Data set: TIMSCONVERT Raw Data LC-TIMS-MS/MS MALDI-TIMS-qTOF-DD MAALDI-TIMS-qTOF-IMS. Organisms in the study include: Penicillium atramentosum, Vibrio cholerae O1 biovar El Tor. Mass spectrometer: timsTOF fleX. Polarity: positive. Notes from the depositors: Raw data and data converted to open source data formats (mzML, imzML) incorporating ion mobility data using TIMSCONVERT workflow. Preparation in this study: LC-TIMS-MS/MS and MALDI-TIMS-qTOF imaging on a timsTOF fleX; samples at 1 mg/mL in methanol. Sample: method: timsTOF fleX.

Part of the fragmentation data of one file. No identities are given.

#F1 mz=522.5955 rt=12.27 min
strong (>30%): 522.593 522.597 522.600 522.604
medium (5-30%): 522.575 522.582 522.655
weak (<5%): 522.185

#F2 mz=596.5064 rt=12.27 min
strong (>30%): 200.241 596.514
medium (5-30%): 95.084 99.990 116.147 133.085 201.248 297.279 303.182 327.205 426.396 430.121 498.282 543.479 579.474 579.490 580.483 581.492 594.474
weak (<5%): 311.131 545.471

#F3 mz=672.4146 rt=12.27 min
strong (>30%): 101.060 105.069 105.070 105.072 105.074 106.074 109.076 121.066 121.068 131.071 133.085 206.154 225.134 275.168 361.885 634.054 655.388 656.387 669.652 672.407 672.411 672.415
medium (5-30%): 133.091 177.113 265.168 295.171 349.260 388.275 459.123 487.085 502.102 565.647 655.384 655.396 672.420 672.424

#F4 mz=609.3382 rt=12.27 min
strong (>30%): 609.342 609.346
medium (5-30%): 609.339
weak (<5%): 109.103 360.327 491.083 575.279 604.383 606.327 607.413

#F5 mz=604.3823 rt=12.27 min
strong (>30%): 177.127 263.168 475.238 604.387
medium (5-30%): 111.048 121.068 122.069 162.071 163.076 163.082 164.085 177.150 178.130 207.105 208.110 219.137 263.162 264.171 312.789 426.152 531.296 532.301 533.301
weak (<5%): 148.986

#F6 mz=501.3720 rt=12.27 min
strong (>30%): 102.092 102.130 215.176 501.369 501.373 501.376
medium (5-30%): 102.093 102.127 102.128 104.107 104.109 133.089 135.115 141.038 200.245 278.175 367.195 387.139 443.330
weak (<5%): 467.303

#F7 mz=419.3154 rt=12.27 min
strong (>30%): 149.024 149.026 149.028
medium (5-30%): 120.094 121.031 127.148 133.087 149.022 150.031 151.098 167.037 181.199 293.182 376.195 403.375

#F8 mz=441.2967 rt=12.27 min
strong (>30%): 441.300 441.303
medium (5-30%): 95.087 363.363 425.359 441.296
weak (<5%): 315.160 325.173

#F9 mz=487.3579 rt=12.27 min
strong (>30%): 487.361 487.365
medium (5-30%): 122.117 147.082 165.094 260.151 327.208 359.209 359.224 427.131 428.343 471.325 471.329 471.336 471.339 471.346 485.378
weak (<5%): 147.100

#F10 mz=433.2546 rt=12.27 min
strong (>30%): 353.303 353.306 353.309
medium (5-30%): 353.300 354.305 354.308 354.311
weak (<5%): 128.151 367.189

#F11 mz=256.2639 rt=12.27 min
strong (>30%): 256.264 256.266
medium (5-30%): 144.138 256.261

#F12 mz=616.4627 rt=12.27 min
strong (>30%): 97.104 105.072 117.096 133.083 555.362 616.459 616.463 616.471
medium (5-30%): 465.204 548.364 559.227 600.431 614.495

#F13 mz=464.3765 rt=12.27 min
strong (>30%): 116.144 121.094 124.078 127.150 133.089 133.105 135.028 149.024 149.026 149.030 149.032 150.136 195.126 196.130 262.192 293.182 366.375 367.192 419.429 430.305 447.402 447.409 447.416
medium (5-30%): 187.113 276.178 418.378 447.412 447.419 447.426 447.439 448.258 449.380

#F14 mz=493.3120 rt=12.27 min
strong (>30%): 493.317
medium (5-30%): 155.070 375.184

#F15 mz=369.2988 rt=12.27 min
strong (>30%): 142.938 280.303 369.294 369.303
medium (5-30%): 369.300

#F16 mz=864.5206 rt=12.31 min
strong (>30%): 105.070 105.072 133.089 864.521 864.525 864.530
medium (5-30%): 101.060 105.035 105.074 105.117 106.075 115.079 128.121 133.085 133.096 467.361 488.289 489.278 505.294 633.441 692.524 693.501 694.451 749.474 752.583 765.527 765.531 765.540 766.533 785.563 809.406 829.273 845.341 848.510 864.511 864.516

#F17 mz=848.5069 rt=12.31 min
strong (>30%): 105.070 105.072 105.074 133.087 848.519
medium (5-30%): 98.922 105.069 106.074 106.075 115.079 117.093 117.094 133.089 147.082 149.065 175.110 177.108 225.134 357.776 677.482 721.919 781.436 831.504 832.493 846.334 848.505 848.514

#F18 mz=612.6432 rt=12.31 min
strong (>30%): 612.651
medium (5-30%): 97.102 241.263 494.268
weak (<5%): 495.277 610.509 610.630

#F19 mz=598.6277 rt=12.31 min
strong (>30%): 598.628 598.631 598.635
medium (5-30%): 598.624
weak (<5%): 263.244 268.302 268.309 296.337

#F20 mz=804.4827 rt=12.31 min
strong (>30%): 105.070 131.071 133.087 804.486
medium (5-30%): 105.072 121.068 133.089 150.099 338.221 429.122 559.227 689.259 802.516 804.491
weak (<5%): 132.987

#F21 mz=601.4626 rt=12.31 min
strong (>30%): 200.238 601.461 601.465 601.469
medium (5-30%): 99.082 109.067 129.097 130.096 130.161 130.164 139.111 183.065 200.241 201.242 202.249 213.116 217.126 227.130 257.114 383.305 397.329 411.345 412.349 469.351 469.355 497.390 498.387 517.422 535.394 568.427 568.435 585.351 599.448 599.451 599.467 601.457

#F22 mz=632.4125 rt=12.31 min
strong (>30%): 632.408 632.412 632.416 632.420
medium (5-30%): 95.085 102.093 121.066 134.095 149.102 171.103 264.091 404.118 427.212 431.213 438.347 455.244 457.165 477.255 479.374 491.287 502.276 503.413 509.291 519.343 574.725 581.325 593.027 613.433 617.428 619.436 629.391 629.399 630.295 630.410 630.430 630.482

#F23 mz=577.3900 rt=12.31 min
strong (>30%): 575.411 577.396
medium (5-30%): 133.087 165.092 416.973 520.197 559.384 560.386 577.384
weak (<5%): 343.970

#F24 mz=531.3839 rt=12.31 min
strong (>30%): 515.354 515.361 515.365 531.383 531.387 531.390
medium (5-30%): 96.922 116.108 133.085 133.087 165.094 167.109 174.133 177.115 181.125 279.162 314.115 389.238 403.222 403.229 403.235 403.257 404.248 414.186 435.368 435.381 454.399 515.339 515.357 515.368 515.454 516.366 516.369 529.305 529.363 531.379

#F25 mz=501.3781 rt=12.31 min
strong (>30%): 102.095 102.128 102.130 121.068 385.180 443.317 501.376 501.380 501.384
medium (5-30%): 443.314 485.357 501.373
weak (<5%): 429.338

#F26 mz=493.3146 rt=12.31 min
strong (>30%): 493.313 493.320
medium (5-30%): 111.043 130.083 143.112 401.257 411.223 413.331 493.310 493.317
weak (<5%): 315.197 427.216 450.342

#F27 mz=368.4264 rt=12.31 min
strong (>30%): 368.426 368.429
medium (5-30%): 197.202 368.423
weak (<5%): 240.239

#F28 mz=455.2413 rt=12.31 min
strong (>30%): 455.241 455.244 455.248
medium (5-30%): 142.942 437.342
weak (<5%): 142.940 142.943 146.070 413.341 438.347

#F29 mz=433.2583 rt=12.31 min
strong (>30%): 353.306
medium (5-30%): 353.300 353.303 353.309 354.308 354.311

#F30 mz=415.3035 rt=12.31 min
strong (>30%): 415.303 415.309
medium (5-30%): 291.199 298.209 357.199 359.203 365.266 379.266
weak (<5%): 125.064 413.334

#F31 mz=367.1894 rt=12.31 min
strong (>30%): 367.192
medium (5-30%): 129.074 142.942

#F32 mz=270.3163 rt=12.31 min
strong (>30%): 270.317 270.319
weak (<5%): 102.130 186.224 186.226

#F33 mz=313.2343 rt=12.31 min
strong (>30%): 313.233 313.236 313.239
medium (5-30%): 200.064
weak (<5%): 253.197 296.226

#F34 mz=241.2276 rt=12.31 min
strong (>30%): 97.104 100.112 198.224 199.227 199.229 241.227
medium (5-30%): 180.188

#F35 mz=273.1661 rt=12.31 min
strong (>30%): 273.166 273.169 273.172
medium (5-30%): 273.127 273.164
weak (<5%): 272.154

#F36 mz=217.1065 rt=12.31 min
strong (>30%): 217.107 217.109
medium (5-30%): 217.042
weak (<5%): 217.030

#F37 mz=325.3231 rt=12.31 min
strong (>30%): 129.105 238.225 282.318 284.299 308.294 325.321
medium (5-30%): 97.105 285.315

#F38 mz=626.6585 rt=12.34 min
strong (>30%): 626.655 626.659 626.663 626.667
medium (5-30%): 624.714
weak (<5%): 230.241 624.647 624.884

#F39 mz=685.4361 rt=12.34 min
strong (>30%): 685.435 685.443
medium (5-30%): 107.087 225.193 667.454

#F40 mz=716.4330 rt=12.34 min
strong (>30%): 105.069 105.070 105.072 121.066 716.435 716.439 716.443
medium (5-30%): 101.061 105.074 115.116 119.085 131.087 133.085 133.089 147.082 173.081 181.112 225.129 227.239 249.132 251.147 385.180 476.303 515.271 538.316 572.054 668.430 682.249 699.377 699.423 714.182 714.436 714.448 714.457 716.426 716.431
